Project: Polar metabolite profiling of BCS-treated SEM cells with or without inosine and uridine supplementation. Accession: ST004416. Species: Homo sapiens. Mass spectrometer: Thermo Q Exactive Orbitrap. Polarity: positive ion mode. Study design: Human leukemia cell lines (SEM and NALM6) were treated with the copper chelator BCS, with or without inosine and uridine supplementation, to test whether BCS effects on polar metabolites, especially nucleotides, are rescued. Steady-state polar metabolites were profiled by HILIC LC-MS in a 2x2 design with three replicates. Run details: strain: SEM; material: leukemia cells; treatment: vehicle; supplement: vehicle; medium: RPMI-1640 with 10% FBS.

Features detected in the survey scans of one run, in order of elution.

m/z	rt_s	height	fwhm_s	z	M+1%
116.076	359	5.5e5	22	-	-
141.139	359	1.0e5	13	-	-
502.393	359	7.8e4	5	-	-
537.192	359	7.5e4	17	-	-
116.104	360	6.5e5	15	-	-
157.170	360	4.3e5	13	-	-
122.080	360	1.5e5	17	-	-
501.002	360	1.2e5	38	-	-
167.048	360	1.2e5	15	-	-
181.028	360	9.7e4	16	-	-
122.120	360	8.9e4	17	-	-
459.988	360	8.1e4	22	-	-
237.164	360	7.9e4	8	-	-
146.165	360	7.6e4	9	-	-
216.087	360	7.3e4	5	-	-
90.547	361	3.0e5	53	-	-
459.974	361	2.7e5	39	1	29
496.939	361	1.2e5	29	-	-
413.977	361	1.0e5	7	-	-
815.464	361	9.2e4	22	-	-
545.018	361	7.4e4	12	-	-
436.931	362	3.5e5	31	-	-
185.165	362	1.6e5	20	-	-
206.077	362	1.3e5	16	-	-
165.051	363	6.5e5	29	-	-
143.154	363	2.4e5	13	-	-
370.279	363	6.2e4	9	-	-
176.128	365	8.2e5	16	-	-
367.005	365	6.1e5	15	1	17
836.913	365	5.6e5	36	1	39
117.077	365	1.2e5	12	-	-
133.079	365	7.4e4	21	-	-
348.994	366	1.8e5	14	-	-
270.073	366	1.3e5	8	-	-
299.037	367	1.7e5	13	-	-
189.123	367	1.5e5	29	-	-
205.082	367	1.3e5	13	-	-
621.439	367	1.2e5	67	-	-
404.118	367	1.0e5	7	-	-
261.144	368	6.5e5	16	-	-
155.010	368	4.6e5	16	-	-
116.038	368	3.4e5	25	-	-
116.104	368	3.3e5	18	-	-
786.163	368	2.0e5	15	-	-
217.034	368	1.3e5	14	-	-
244.094	368	1.3e5	13	-	-
129.139	368	1.2e5	12	-	-
518.257	368	7.8e4	14	-	-
90.091	369	4.7e5	16	-	-
219.097	369	2.3e5	21	-	-
258.108	369	1.8e5	14	-	-
273.071	369	1.4e5	15	-	-
464.092	369	1.3e5	12	-	-
559.998	369	1.2e5	9	-	-
317.086	369	8.7e4	7	-	-
157.061	370	2.5e5	16	-	-
425.287	370	2.0e5	72	-	-
303.081	370	2.0e5	15	-	-
311.037	370	1.4e5	13	-	-
306.081	370	1.4e5	14	-	-
101.107	370	1.3e5	10	-	-
187.071	370	1.2e5	13	-	-
401.070	370	9.6e4	9	-	-
187.108	372	2.3e5	15	-	-
324.092	372	1.4e5	15	-	-
267.047	372	1.3e5	23	-	-
304.150	372	1.1e5	10	-	-
424.108	372	9.6e4	9	-	-
403.085	372	9.4e4	12	-	-
689.014	372	8.4e4	9	-	-
182.048	373	4.6e5	16	-	-
424.089	373	4.3e5	29	-	-
347.097	373	2.5e5	30	-	-
217.118	373	2.3e5	15	-	-
244.082	373	2.3e5	17	-	-
830.906	373	1.8e5	33	-	-
272.076	373	1.6e5	15	-	-
327.032	373	1.5e5	45	-	-
188.055	373	1.2e5	14	-	-
167.082	373	1.1e5	17	-	-
213.160	373	1.1e5	77	-	-
170.081	373	1.1e5	17	-	-
282.083	374	6.3e5	16	-	-
233.065	374	5.7e5	17	-	-
301.052	374	4.1e5	74	-	-
257.077	374	3.8e5	18	-	-
347.058	374	3.0e5	43	-	-
190.107	374	2.6e5	79	-	-
176.092	374	1.8e5	14	-	-
184.060	374	1.7e5	51	-	-
230.066	374	1.5e5	13	-	-
129.092	374	1.3e5	17	-	-
114.055	374	1.1e5	17	-	-
162.076	374	1.0e5	13	-	-
463.088	375	6.2e5	18	-	-
275.087	375	5.8e5	16	-	-
243.050	375	5.7e5	25	-	-
288.076	375	2.2e5	22	-	-
710.997	375	2.1e5	17	-	-
194.048	375	2.0e5	15	-	-
259.044	375	1.9e5	14	-	-
201.039	375	1.9e5	24	-	-
171.029	375	1.7e5	15	-	-
158.045	375	1.7e5	14	-	-
452.136	375	1.6e5	10	-	-
345.080	375	1.3e5	13	-	-
230.113	375	1.2e5	18	-	-
191.112	375	1.2e5	9	-	-
192.117	375	1.1e5	6	-	-
390.120	376	6.7e5	20	1	19
555.112	376	4.5e5	18	1	32
149.044	376	4.4e5	18	-	-
447.055	376	2.6e5	32	-	-
173.044	376	2.6e5	16	-	-
172.060	376	2.4e5	32	-	-
103.039	376	2.4e5	21	-	-
185.044	376	1.8e5	29	-	-
480.115	376	1.8e5	18	-	-
357.081	376	1.8e5	14	-	-
277.055	376	1.7e5	21	-	-
156.065	376	1.7e5	67	-	-
182.073	376	1.5e5	14	-	-
179.034	376	1.4e5	16	-	-
578.053	376	1.2e5	17	-	-
225.039	376	1.2e5	13	-	-
388.254	376	1.1e5	5	-	-
445.078	376	9.7e4	13	-	-
147.044	377	8.1e5	16	-	-
384.152	377	5.4e5	20	-	-
164.055	377	5.0e5	36	-	-
217.082	377	4.4e5	18	-	-
141.018	377	4.0e5	18	-	-
441.103	377	3.7e5	15	-	-
113.023	377	3.7e5	20	-	-
533.131	377	3.0e5	15	-	-
118.065	377	2.7e5	16	-	-
87.044	377	2.6e5	21	-	-
91.054	377	2.3e5	35	-	-
515.120	377	2.3e5	18	-	-
155.034	377	2.3e5	15	-	-
462.162	377	1.9e5	15	-	-
462.092	377	1.9e5	20	-	-
423.092	377	1.3e5	10	-	-
775.601	377	1.3e5	65	-	-
230.175	377	1.3e5	7	-	-
142.096	378	5.0e5	13	-	-
209.044	378	4.5e5	22	-	-
183.029	378	4.2e5	18	-	-
171.075	378	4.0e5	17	-	-
457.303	378	3.6e5	59	-	-
144.096	378	3.3e5	20	-	-
129.104	378	2.8e5	8	-	-
485.071	378	2.3e5	27	-	-
588.080	378	1.9e5	15	-	-
308.133	378	1.5e5	13	-	-
286.248	378	1.1e5	9	-	-
119.049	380	8.2e5	17	-	-
162.040	380	5.7e5	21	-	-
173.081	380	4.0e5	18	-	-
681.029	380	3.0e5	22	-	-
129.064	380	2.9e5	13	-	-
323.108	380	2.7e5	15	-	-
453.173	380	2.1e5	14	-	-
450.170	380	2.1e5	13	-	-
206.066	380	1.8e5	29	-	-
326.084	380	1.8e5	32	-	-
71.013	380	1.6e5	17	-	-
325.124	380	1.6e5	24	-	-
97.028	380	1.5e5	12	-	-
101.023	380	1.5e5	16	-	-
172.141	380	1.5e5	191	-	-
181.050	380	1.4e5	21	-	-
155.071	380	1.3e5	10	-	-
410.073	380	1.2e5	10	-	-
506.257	380	1.2e5	42	-	-
433.331	380	1.1e5	34	-	-
554.116	380	1.1e5	15	-	-
665.464	380	1.0e5	18	-	-
203.062	380	8.9e4	6	-	-
119.034	381	3.5e5	20	-	-
262.962	381	3.0e5	9	-	-
796.619	381	2.8e5	89	-	-
263.095	381	2.7e5	16	-	-
85.028	381	2.5e5	20	-	-
198.089	381	2.2e5	15	-	-
73.028	381	2.1e5	17	-	-
380.154	381	2.1e5	20	-	-
245.052	381	1.9e5	13	-	-
194.113	381	1.9e5	13	-	-
187.126	381	1.8e5	173	-	-
349.039	381	1.3e5	13	-	-
175.148	381	1.2e5	75	-	-
319.063	382	6.4e5	31	-	-
262.092	382	5.7e5	25	-	-
189.087	382	5.5e5	32	-	-
394.170	382	2.3e5	22	-	-
748.616	382	1.4e5	68	-	-
84.509	382	1.4e5	89	-	-
138.055	382	1.4e5	58	-	-
815.634	382	1.4e5	64	-	-
